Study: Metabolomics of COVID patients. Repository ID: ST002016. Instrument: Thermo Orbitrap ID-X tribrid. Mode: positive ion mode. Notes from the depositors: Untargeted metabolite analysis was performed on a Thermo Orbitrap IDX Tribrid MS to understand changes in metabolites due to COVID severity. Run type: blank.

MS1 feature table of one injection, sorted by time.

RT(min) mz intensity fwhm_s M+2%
10.26 183.1016 3.1e5 19 -
10.26 267.1594 1.7e5 14 -
10.26 157.0858 1.6e5 5 -
10.27 263.0562 7.4e5 7 -
10.27 223.0637 4.9e5 7 -
10.27 111.0806 4.1e5 55 -
10.27 209.1534 3.9e5 2 -
10.27 258.2791 2.9e5 4 -
10.27 197.1172 2.1e5 7 -
10.27 117.0912 1.5e5 35 -
10.27 97.0650 6.6e5 44 -
10.27 235.1305 4.2e5 7 -
10.27 247.1305 2.3e5 14 -
10.27 318.3004 1.9e5 6 -
10.27 388.2693 1.6e5 9 -
10.27 242.2843 1.5e5 7 -
10.27 423.1989 1.5e5 17 -
10.27 124.0839 1.5e5 15 -
10.28 164.9845 4.7e5 41 -
10.28 240.1958 3.8e5 4 -
10.28 262.1778 2.7e5 4 -
10.28 378.2485 2.1e5 6 -
10.28 395.2042 1.9e5 24 -
10.28 102.9704 1.7e5 10 -
10.28 332.3312 3.1e6 4 -
10.28 357.1885 4.1e5 17 -
10.28 351.1778 4.1e5 17 -
10.28 169.0859 3.9e5 10 -
10.28 195.1379 3.6e5 18 -
10.28 311.1832 3.3e5 7 -
10.28 183.1015 3.1e5 11 -
10.28 295.1881 2.8e5 4 -
10.28 397.1833 2.2e5 23 -
10.28 329.0053 1.8e5 4 -
10.28 350.9870 1.8e5 3 -
10.28 327.0082 1.6e5 4 -
10.29 309.1675 3.6e5 22 -
10.29 223.1305 3.4e5 16 -
10.29 130.9630 3.0e5 41 -
10.29 227.1642 2.3e5 8 -
10.29 326.3781 2.3e5 3 -
10.29 362.2536 2.2e5 14 -
10.29 157.0855 1.6e5 4 -
10.30 325.1624 6.5e5 12 -
10.30 179.1066 5.0e5 2 -
10.30 271.1884 1.9e5 5 -
10.30 205.0858 1.9e5 4 -
10.30 407.2040 1.7e5 14 -
10.30 340.2998 1.6e5 9 -
10.30 469.2409 1.5e5 8 -
10.30 348.9900 1.4e5 4 -
10.30 387.1674 1.4e5 3 -
10.30 263.0680 1.4e5 2 -
10.30 462.3060 1.4e5 9 -
10.30 331.2480 4.7e5 3 -
10.30 330.3367 3.1e5 3 -
10.31 209.1537 2.3e6 3 -
10.31 383.1677 2.8e5 6 -
10.31 171.1380 2.7e5 13 -
10.31 321.1675 2.5e5 18 -
10.31 239.1643 2.4e5 9 -
10.31 171.1016 2.0e5 23 -
10.31 213.1486 1.9e5 11 -
10.32 99.0442 3.5e5 30 -
10.32 335.1832 3.0e5 13 -
10.32 217.1435 2.4e5 4 -
10.32 211.1304 2.1e5 9 -
10.32 411.1990 1.9e5 21 -
10.32 286.3105 1.7e5 4 -
10.32 437.2146 1.5e5 15 -
10.32 239.1254 7.4e5 7 -
10.32 179.1067 6.4e5 5 -
10.32 307.1883 4.9e5 8 -
10.32 263.1254 4.4e5 5 -
10.32 225.1461 4.0e5 10 -
10.32 322.3470 3.6e5 4 -
10.32 409.2197 3.3e5 19 -
10.32 153.1274 3.1e5 12 -
10.32 245.1512 2.5e5 4 -
10.32 123.9828 2.3e5 16 -
10.32 299.2217 1.6e5 3 -
10.32 387.3217 1.5e5 2 -
10.33 120.9795 2.9e6 20 -
10.33 116.9482 1.8e6 40 -
10.33 333.1674 4.8e5 4 -
10.33 193.1199 4.2e5 4 -
10.33 291.1568 3.4e5 10 -
10.33 261.1461 2.9e5 9 -
10.33 279.1204 1.7e5 18 -
10.33 285.0946 1.4e5 6 -
10.34 88.9534 8.1e5 6 -
10.34 351.2143 4.4e5 19 -
10.34 227.1279 3.9e5 4 -
10.34 311.1849 3.9e5 4 -
10.34 237.1848 2.2e5 3 -
10.34 185.1172 1.6e5 10 -
10.34 296.1933 1.5e5 4 -
10.35 237.1462 1.0e6 14 -
10.35 249.1098 9.0e5 4 -
10.35 227.2006 8.8e5 21 -
10.35 317.1725 8.8e5 3 -
10.35 277.0720 4.8e5 8 -
10.35 223.1693 3.3e5 4 -
10.35 307.1518 2.8e5 17 -
10.35 309.1099 1.8e5 4 -
10.35 219.1381 1.8e5 3 -
10.35 319.1881 1.7e5 12 -
10.35 299.3059 1.6e5 2 -
10.35 165.1274 1.4e5 11 -
10.35 241.1439 1.4e5 6 -
10.35 249.1825 1.5e6 4 -
10.35 284.3313 9.3e5 4 -
10.35 298.3470 5.9e5 4 -
10.35 360.3625 5.7e5 4 -
10.35 307.2246 3.1e5 5 -
10.35 237.0794 2.4e5 10 -
10.35 420.2955 2.0e5 10 -
10.35 355.2095 1.9e5 10 -
10.35 191.1794 1.9e5 11 -
10.35 265.0945 1.6e5 7 -
10.35 93.0701 1.5e5 16 -
10.36 136.9543 2.7e6 155 -
10.36 383.2040 5.2e5 16 -
10.36 105.0398 4.7e5 18 -
10.36 250.1186 2.8e5 3 -
10.36 457.2408 1.6e5 18 -
10.36 160.9532 1.5e5 14 -
10.37 269.1724 6.5e5 6 -
10.37 367.1726 3.5e5 6 -
10.37 349.1986 3.2e5 14 -
10.37 297.1674 2.2e5 20 -
10.37 106.9639 2.0e6 40 -
10.37 183.0804 1.9e6 4 -
10.37 119.0190 1.6e6 14 -
10.37 324.3626 1.1e6 4 -
10.37 339.1779 3.2e5 27 -
10.37 321.2038 3.1e5 27 -
10.38 249.1461 3.9e5 5 -
10.38 233.0573 3.2e5 3 -
10.38 311.2201 2.8e5 6 -
10.38 259.1305 2.8e5 4 -
10.38 305.2089 2.2e5 8 -
10.38 219.1359 1.8e5 8 -
10.38 254.2115 1.8e5 4 -
10.38 254.1444 1.7e5 2 -
10.38 235.1331 1.6e5 3 -
10.38 327.2159 1.6e5 12 -
10.38 161.0294 1.6e5 4 -
10.38 296.2301 1.6e5 4 -
10.38 259.0942 1.5e5 4 -
10.38 479.2618 1.4e5 4 -
10.38 157.0856 1.4e5 3 -
10.39 353.2299 1.0e6 6 -
10.39 197.1536 5.2e5 13 -
10.39 313.2374 4.4e5 15 -
10.39 227.1618 2.7e5 4 -
10.39 411.2356 2.0e5 18 -
10.39 124.0839 1.7e5 2 -
10.39 378.2485 1.6e5 4 -
10.39 323.1832 3.7e5 16 -
10.39 258.2063 3.0e5 4 -
10.39 439.2303 2.7e5 25 -
10.39 379.2092 2.0e5 15 -
10.39 163.1118 2.0e5 13 -
10.39 409.2381 1.8e5 18 -
10.39 453.2459 1.6e5 8 -
10.39 137.9544 1.5e5 15 -
10.39 319.1052 1.4e5 3 -
10.40 239.1618 3.5e6 4 -
10.40 255.1567 3.2e6 4 -
10.40 231.1356 4.6e5 5 -
10.40 337.1988 3.3e5 16 -
10.40 257.1148 2.6e5 4 -
10.40 201.1485 2.4e5 4 -
10.40 275.1255 2.3e5 4 -
10.40 283.1518 2.2e5 16 -
10.40 169.1223 2.1e5 9 -
10.40 467.2616 1.8e5 15 -
10.40 369.2453 1.6e5 10 -
10.40 191.0679 1.4e5 11 -
10.40 449.2511 1.4e5 2 -
10.41 172.1696 1.6e6 4 -
10.41 88.9534 8.3e5 3 -
10.41 256.2272 4.9e5 3 -
10.41 137.0961 4.4e5 26 -
10.41 187.1329 4.2e5 3 -
10.41 365.2299 3.6e5 13 -
10.41 263.1618 2.8e5 13 -
10.41 194.1515 2.7e5 2 -
10.41 339.2144 2.5e5 21 -
10.41 193.1223 2.3e5 20 -
10.41 421.2562 1.9e5 16 -
10.41 91.0544 1.9e5 11 -
10.41 225.0734 1.7e5 8 -
10.41 199.1329 1.7e5 7 -
10.41 97.1014 1.5e5 2 -
10.41 337.0752 1.2e6 4 12
10.41 109.1013 7.0e5 19 -
10.41 326.3783 5.0e5 4 -
10.41 277.1775 3.8e5 9 -
10.41 153.0909 2.9e5 20 -
10.41 170.9779 2.2e5 24 -
10.41 388.2695 1.8e5 6 -
10.41 215.1279 1.8e5 31 -
10.41 363.1779 1.7e5 10 -
10.41 483.2566 1.6e5 16 -
10.41 315.1569 1.5e5 3 -
10.42 155.1066 6.4e5 28 -
10.42 253.1800 4.8e5 4 -
10.42 251.1254 4.6e5 17 -
10.42 312.3626 3.7e5 4 -
10.42 273.1098 3.3e5 4 -
10.42 309.0923 2.6e5 4 -
10.42 225.1843 2.4e5 8 -
10.42 251.1982 2.4e5 6 -
10.42 383.2409 2.1e5 12 -
10.42 413.2147 2.0e5 17 -
10.42 421.2197 1.8e5 12 -
10.42 221.1900 1.6e5 3 -
10.42 137.1325 1.6e5 9 -
10.42 405.2247 1.5e5 12 -
10.42 356.3311 1.4e5 8 -
10.43 120.9795 2.8e6 8 -
10.43 251.1618 7.1e5 13 -
10.43 353.1935 3.0e5 16 -
10.43 165.0906 1.9e5 2 -
10.43 305.1725 1.8e5 6 -
10.43 404.2643 1.6e5 16 -
10.43 279.1932 1.6e6 5 -
10.43 237.1850 1.2e6 4 -
10.43 253.1410 1.1e6 9 -
10.43 259.1668 9.3e5 3 -
10.43 295.2265 5.8e5 23 -
10.43 275.1619 5.4e5 5 -
10.43 181.1223 3.7e5 13 -
10.43 257.2112 3.4e5 5 -
10.43 381.2250 3.0e5 16 -
10.43 149.0961 2.6e5 18 -
10.43 211.1329 2.6e5 31 -
10.43 229.1799 2.5e5 14 -
10.43 127.0754 2.0e5 23 -
10.43 399.1225 1.9e5 4 -
10.43 129.0034 1.5e5 5 -
10.44 335.2195 8.2e5 19 -
10.44 265.1775 7.8e5 11 -
10.44 228.1958 7.6e5 4 -
10.44 296.2198 4.9e5 4 -
10.44 231.1591 3.8e5 6 -
10.44 311.2214 2.8e5 8 -
10.44 221.1173 2.8e5 4 -
10.44 418.2799 1.9e5 18 -
10.45 167.1430 3.8e5 6 -
10.45 331.1881 3.4e5 5 -
10.45 356.3158 2.7e5 5 -
10.45 397.2198 2.2e5 21 -
10.45 129.0911 1.7e5 13 -
10.45 497.2723 1.6e5 16 -
10.45 149.0597 1.5e5 5 -
10.45 439.2671 1.4e5 12 -
10.45 207.1356 7.6e5 4 -
10.45 167.0703 4.3e5 4 -
10.45 325.1991 4.3e5 6 -
10.45 429.1608 4.0e5 2 -
10.45 291.1017 3.9e5 4 -
10.45 141.0910 3.9e5 35 -
10.45 425.2513 3.5e5 11 -
10.45 429.2642 3.4e5 13 -
10.45 139.0754 3.3e5 23 -
10.45 379.2455 3.0e5 15 -
10.45 393.2249 2.9e5 15 -
10.45 407.2406 2.7e5 21 -
10.45 233.1512 2.5e5 11 -
10.45 182.0093 2.3e5 6 -
10.45 186.1852 2.1e5 7 -
10.45 113.0962 2.0e5 13 -
10.45 255.1202 2.0e5 4 -
10.45 229.1618 1.9e5 2 -
10.45 402.2849 1.8e5 11 -
10.45 336.2535 1.6e5 2 -
10.46 195.1015 1.9e6 4 -
10.46 354.2850 5.9e5 4 -
10.46 367.2092 4.3e5 18 -
10.46 365.1934 3.4e5 25 -
10.46 185.1536 3.4e5 14 -
10.46 409.2564 3.2e5 13 -
10.46 125.0962 3.1e5 35 -
10.46 229.2274 3.0e5 4 -
10.46 149.1325 2.5e5 13 -
10.46 377.2298 2.1e5 8 -
10.46 225.1487 2.1e5 4 -
10.46 325.2360 2.0e5 5 -
10.46 380.3311 1.9e5 3 -
10.46 465.2459 1.6e5 5 -
10.46 135.9621 1.6e5 18 -
10.46 396.3624 1.5e5 4 -
10.46 226.0975 1.5e5 6 -
10.47 241.1775 3.5e6 4 -
10.47 183.1355 1.7e6 3 -
10.47 73.0650 1.1e6 46 -
10.47 95.0857 7.1e5 29 -
10.47 299.1619 5.8e5 4 -
10.47 393.2613 4.0e5 13 -
10.47 279.1102 3.9e5 4 -
10.47 127.1118 3.8e5 5 -
10.47 381.2432 3.3e5 9 -
10.47 265.1411 3.0e5 8 -
10.47 367.1151 2.8e5 4 -
10.47 101.0599 2.4e5 49 -
10.47 103.0755 2.3e5 3 -
10.47 81.0313 2.2e5 2 -
10.47 427.1177 2.1e5 4 -
10.47 88.1123 1.4e5 3 -
10.47 359.2404 2.7e6 4 -
10.47 245.1598 3.6e5 2 -
10.47 423.2355 3.0e5 10 -
10.47 301.1775 2.3e5 3 -
10.47 69.0701 1.7e5 12 -
10.48 333.2039 3.5e5 23 -
10.48 219.1955 2.8e5 4 -
10.48 423.2537 2.1e5 14 -
10.48 347.1829 1.8e5 13 -
10.48 327.0783 1.7e5 3 -
10.48 227.1643 1.6e5 11 -
10.49 277.1800 5.4e5 4 -
10.49 349.2350 5.3e5 8 -
10.49 211.1693 4.4e5 13 -
10.49 425.2694 3.4e5 13 -
10.49 465.2824 2.3e5 15 -
10.49 183.1743 2.3e5 11 -
10.49 391.2456 2.1e5 14 -
10.49 363.2144 1.9e5 9 -
10.49 289.1411 1.5e5 5 -
10.49 523.3245 1.5e5 4 -
10.49 87.0806 2.8e6 5 -
10.49 235.1692 2.8e6 3 -
10.49 219.1744 1.1e6 4 -
10.49 213.1849 8.4e5 13 -
10.49 269.1725 7.4e5 4 -
10.49 273.2062 7.2e5 4 -
10.49 503.1491 2.9e5 2 -
10.49 451.2668 2.8e5 11 -
10.49 99.0806 2.7e5 31 -
10.49 265.2157 2.7e5 3 -
10.49 437.2511 2.2e5 13 -
10.49 386.3266 2.0e5 6 -
10.49 424.3940 1.9e5 2 -
10.49 151.0451 1.9e5 16 -
10.49 197.0961 1.8e5 2 -
10.49 93.0701 1.8e5 5 -
10.49 211.1117 1.6e5 3 -
10.49 453.2459 1.6e5 4 -
10.49 245.1147 1.6e5 2 -
10.50 411.2537 4.2e5 16 -
10.50 259.1904 4.1e5 5 -
10.50 369.2252 3.6e5 11 -
10.50 313.1624 2.6e5 9 -
10.50 102.0119 2.1e5 10 -
10.50 151.1117 1.9e5 23 -
10.50 237.1490 1.9e5 9 -
10.50 143.1067 1.9e5 2 -
10.50 313.2560 1.5e5 2 -
10.50 247.1303 1.5e5 4 -
10.51 281.1725 1.9e6 4 -
10.51 411.0938 9.9e5 4 27
10.51 169.0859 4.8e5 10 -
10.51 353.2506 4.5e5 17 -
10.51 341.2505 4.1e5 11 -
10.51 121.1013 3.9e5 29 -
10.51 355.2839 3.8e5 6 -
10.51 81.0701 3.4e5 27 -
10.51 340.2540 3.2e5 6 -
10.51 389.1115 3.0e5 3 -
10.51 371.2612 2.9e5 10 -
10.51 257.1512 2.8e5 4 -
10.51 289.1776 2.1e5 6 -
10.51 85.0650 2.1e5 17 -
10.51 179.1430 1.9e5 21 -
10.51 157.0856 1.9e5 13 -
10.51 111.0442 1.8e5 8 -
10.51 239.1645 1.8e5 5 -
10.51 397.2562 1.8e5 13 -
10.51 219.1377 1.7e5 3 -
10.51 243.1776 1.7e5 3 -
10.51 395.2588 7.7e5 13 -
10.51 249.1850 7.4e5 3 -
10.51 253.1774 5.9e5 6 -
10.51 255.1954 3.7e5 7 -
10.51 407.2587 2.9e5 11 -
10.51 423.2720 2.4e5 16 -
10.51 369.2618 2.3e5 8 -
10.51 481.2774 1.8e5 16 -
10.51 227.1826 1.7e5 6 -
10.51 226.0975 1.6e5 2 -
10.52 281.2476 1.8e6 25 -
10.52 323.2195 6.2e5 15 -
10.52 377.2662 6.1e5 6 -
10.52 267.1932 5.2e5 14 -
10.52 297.0826 4.7e5 5 -
10.52 393.2431 4.0e5 14 -
10.52 239.2006 3.5e5 9 -
